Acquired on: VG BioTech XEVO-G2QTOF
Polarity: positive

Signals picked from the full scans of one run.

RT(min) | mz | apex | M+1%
12.78 | 221.998 | 3.6e2 | -
12.78 | 343.926 | 6.9e2 | -
12.78 | 447.042 | 4.6e2 | -
12.79 | 147.078 | 6.4e2 | -
12.79 | 399.042 | 5.2e2 | -
12.79 | 160.025 | 5.1e2 | -
12.79 | 236.990 | 4.7e2 | -
12.79 | 179.997 | 4.3e2 | -
12.79 | 341.913 | 3.9e2 | -
12.79 | 483.233 | 3.9e2 | -
12.79 | 314.908 | 3.9e2 | -
12.79 | 138.054 | 3.7e2 | -
12.79 | 109.522 | 7.4e2 | -
12.79 | 220.540 | 6.9e2 | -
12.79 | 137.965 | 6.7e2 | -
12.79 | 480.285 | 5.2e2 | -
12.79 | 480.786 | 5.2e2 | -
12.79 | 284.909 | 4.8e2 | -
12.79 | 483.742 | 4.7e2 | -
12.79 | 486.266 | 4.3e2 | -
12.79 | 110.009 | 8.5e2 | -
12.79 | 659.368 | 8.2e2 | -
12.79 | 200.026 | 7.1e2 | -
12.79 | 125.973 | 6.2e2 | -
12.79 | 465.171 | 6.1e2 | -
12.79 | 137.961 | 5.3e2 | -
12.79 | 145.050 | 3.5e2 | -
12.79 | 385.738 | 5.9e2 | -
12.79 | 295.884 | 5.7e2 | -
12.79 | 257.940 | 5.0e2 | -
12.79 | 201.020 | 5.0e2 | -
12.79 | 449.106 | 4.7e2 | -
12.79 | 190.977 | 4.0e2 | -
12.79 | 337.151 | 3.8e2 | -
12.79 | 648.215 | 3.6e2 | 50
12.79 | 250.863 | 3.5e2 | -
12.79 | 256.918 | 6.7e2 | -
12.79 | 144.990 | 6.0e2 | -
12.79 | 231.975 | 5.5e2 | -
12.79 | 484.741 | 4.5e2 | 30
